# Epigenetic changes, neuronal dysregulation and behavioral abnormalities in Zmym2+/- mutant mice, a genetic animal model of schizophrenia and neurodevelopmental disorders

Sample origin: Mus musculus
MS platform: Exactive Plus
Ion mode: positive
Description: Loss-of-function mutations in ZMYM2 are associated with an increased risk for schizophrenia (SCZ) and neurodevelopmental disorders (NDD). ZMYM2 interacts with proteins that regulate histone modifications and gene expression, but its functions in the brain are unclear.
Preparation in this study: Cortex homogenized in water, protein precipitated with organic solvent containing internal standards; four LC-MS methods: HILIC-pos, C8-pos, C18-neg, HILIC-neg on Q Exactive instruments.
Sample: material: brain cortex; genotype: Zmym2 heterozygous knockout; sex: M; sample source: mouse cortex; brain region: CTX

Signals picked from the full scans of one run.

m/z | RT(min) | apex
639.604 | 11.86 | 7.2e4
815.710 | 11.86 | 6.6e5
831.684 | 11.86 | 2.4e5
812.761 | 11.86 | 2.3e5
596.633 | 11.86 | 8.4e4
710.702 | 11.88 | 2.2e5
986.817 | 11.89 | 1.4e5
972.802 | 11.89 | 6.0e5
853.726 | 11.89 | 5.8e5
977.757 | 11.89 | 3.6e5
860.770 | 11.89 | 1.3e5
855.732 | 11.89 | 1.2e5
715.657 | 11.89 | 1.1e5
865.727 | 11.89 | 7.5e4
993.731 | 11.90 | 1.6e5
973.805 | 11.91 | 4.4e5
854.729 | 11.91 | 3.4e5
869.699 | 11.91 | 2.0e5
672.577 | 11.91 | 7.8e4
633.559 | 11.92 | 1.3e5
667.622 | 11.92 | 7.4e4
953.757 | 11.92 | 1.5e5
948.801 | 11.93 | 2.0e5
671.574 | 11.93 | 1.5e5
870.703 | 11.93 | 1.1e5
898.786 | 11.93 | 5.9e5
903.741 | 11.93 | 4.1e5
912.801 | 11.93 | 1.4e5
666.619 | 11.93 | 1.3e5
919.715 | 11.94 | 1.4e5
858.702 | 11.96 | 9.2e4
888.802 | 11.96 | 2.0e5
895.714 | 11.96 | 1.9e5
857.699 | 11.97 | 1.6e5
879.741 | 11.97 | 5.2e5
841.725 | 11.99 | 4.4e5
622.650 | 11.99 | 1.8e5
627.605 | 12.00 | 7.8e4
840.792 | 12.01 | 1.8e5
845.699 | 12.03 | 6.8e5
839.789 | 12.03 | 5.3e5
724.718 | 12.04 | 1.9e5
399.251 | 12.04 | 1.4e5
610.650 | 12.04 | 9.8e4
650.717 | 12.04 | 9.0e4
729.672 | 12.04 | 8.8e4
921.730 | 12.05 | 1.6e5
945.731 | 12.07 | 3.9e5
926.808 | 12.07 | 3.6e5
938.817 | 12.07 | 3.4e5
862.786 | 12.08 | 3.0e5
867.741 | 12.09 | 1.6e5
858.750 | 12.10 | 9.3e4
871.715 | 12.12 | 6.2e5
353.266 | 12.12 | 5.6e5
381.298 | 12.12 | 4.7e5
244.263 | 12.12 | 3.6e5
782.570 | 12.12 | 1.2e5
331.284 | 12.12 | 2.8e5
760.585 | 12.12 | 2.5e5
359.315 | 12.12 | 2.2e5
734.569 | 12.12 | 1.7e5
788.616 | 12.12 | 8.1e4
647.575 | 12.13 | 2.6e5
642.621 | 12.14 | 1.1e5
272.294 | 12.14 | 1.6e5
955.772 | 12.15 | 1.6e5
636.665 | 12.15 | 1.0e5
656.635 | 12.15 | 7.4e4
950.817 | 12.16 | 2.6e5
905.757 | 12.16 | 6.2e5
956.775 | 12.16 | 1.2e5
921.730 | 12.17 | 2.1e5
914.817 | 12.17 | 2.0e5
838.786 | 12.18 | 7.0e5
859.715 | 12.18 | 1.3e5
907.762 | 12.18 | 1.2e5
839.789 | 12.20 | 3.5e5
843.741 | 12.20 | 3.4e5
890.817 | 12.21 | 4.9e5
897.730 | 12.21 | 4.1e5
860.718 | 12.21 | 7.3e4
738.733 | 12.21 | 1.3e5
243.942 | 12.21 | 1.1e5
369.351 | 12.23 | 6.5e5
673.589 | 12.23 | 4.0e5
668.634 | 12.23 | 3.0e5
682.649 | 12.23 | 1.4e5
689.563 | 12.23 | 1.1e5
1054.297 | 12.25 | 1.7e5
926.817 | 12.26 | 3.9e5
734.569 | 12.26 | 1.3e5
931.772 | 12.27 | 2.9e5
940.832 | 12.27 | 1.1e5
947.746 | 12.27 | 1.0e5
432.281 | 12.29 | 7.7e4
869.757 | 12.30 | 2.0e5
916.833 | 12.31 | 2.7e5
923.746 | 12.31 | 2.7e5
866.816 | 12.37 | 6.8e5
873.730 | 12.37 | 5.2e5
957.788 | 12.41 | 7.5e4
952.832 | 12.42 | 1.1e5
895.772 | 12.44 | 7.2e4
310.237 | 12.45 | 1.9e5
892.832 | 12.46 | 4.9e5
899.746 | 12.46 | 4.6e5
894.840 | 12.48 | 9.9e4
928.832 | 12.51 | 2.8e5
933.788 | 12.53 | 2.2e5
949.762 | 12.53 | 8.0e4
942.848 | 12.53 | 8.0e4
871.772 | 12.55 | 9.9e4
675.605 | 12.56 | 8.0e4
836.807 | 12.56 | 7.4e4
925.762 | 12.57 | 1.3e5
904.833 | 12.57 | 4.7e5
909.788 | 12.57 | 3.4e5
918.848 | 12.57 | 1.2e5
841.762 | 12.57 | 8.2e4
236.084 | 12.67 | 7.4e4
882.839 | 12.73 | 1.9e5
885.788 | 12.75 | 5.9e5
894.848 | 12.75 | 2.6e5
901.762 | 12.75 | 2.5e5
906.848 | 12.83 | 2.3e5
911.803 | 12.83 | 1.8e5
927.777 | 12.85 | 7.5e4
907.852 | 12.86 | 1.5e5
912.807 | 12.86 | 1.2e5
843.777 | 12.87 | 7.7e4
369.384 | 12.90 | 2.0e5
734.569 | 12.97 | 8.1e4
413.266 | 12.98 | 3.0e5
429.240 | 12.98 | 1.5e5
668.347 | 13.01 | 1.1e5
317.324 | 13.04 | 4.8e5
402.358 | 13.15 | 1.4e5
920.864 | 13.16 | 7.7e4
236.084 | 13.17 | 8.1e4
908.864 | 13.18 | 1.8e5
913.819 | 13.18 | 1.2e5
393.298 | 13.18 | 8.1e4
914.823 | 13.20 | 7.3e4
394.295 | 13.22 | 2.1e5
426.218 | 13.29 | 7.8e4
319.928 | 13.30 | 8.7e4
760.585 | 13.31 | 1.2e5
290.296 | 13.31 | 1.1e5
734.569 | 13.31 | 1.1e5
236.084 | 13.31 | 7.6e4
252.045 | 13.31 | 4.6e5
230.247 | 13.33 | 1.1e5
304.284 | 13.35 | 2.3e5
278.976 | 13.35 | 1.6e5
400.936 | 13.35 | 8.0e4
365.277 | 13.35 | 9.3e4
332.316 | 13.37 | 1.2e5
934.879 | 13.38 | 9.1e4
422.326 | 13.39 | 1.8e5
434.275 | 13.40 | 2.9e5
259.066 | 13.40 | 8.7e4
236.083 | 13.40 | 7.9e4
927.835 | 13.41 | 7.1e4
922.879 | 13.43 | 9.9e4
425.214 | 13.43 | 3.0e5
384.941 | 13.43 | 8.2e4
330.068 | 13.43 | 7.7e4
324.251 | 13.44 | 9.2e4
302.937 | 13.44 | 3.7e5
360.324 | 13.46 | 2.1e5
316.953 | 13.47 | 2.2e5
296.921 | 13.47 | 1.1e5
242.212 | 13.47 | 8.0e4
236.082 | 13.47 | 7.7e4
264.960 | 13.48 | 1.4e5
380.045 | 13.48 | 7.3e4
424.896 | 13.49 | 7.5e4
245.132 | 13.49 | 2.4e5
234.950 | 13.50 | 3.5e5
238.067 | 13.50 | 5.0e5
248.966 | 13.50 | 3.2e5
305.912 | 13.50 | 7.5e4
238.078 | 13.51 | 7.6e4
360.979 | 13.53 | 8.1e4
226.951 | 13.55 | 3.8e5
315.004 | 13.55 | 2.8e5
245.051 | 13.55 | 8.2e4
236.083 | 13.55 | 8.0e4
239.148 | 13.57 | 8.1e4
468.924 | 13.57 | 7.3e4
327.078 | 13.59 | 8.8e4
760.585 | 13.59 | 7.3e4
226.180 | 13.59 | 7.1e4
385.235 | 13.60 | 2.1e5
220.934 | 13.60 | 1.3e5
240.967 | 13.60 | 2.1e5
406.953 | 13.60 | 7.2e4
310.936 | 13.61 | 1.1e5
364.908 | 13.61 | 9.5e4
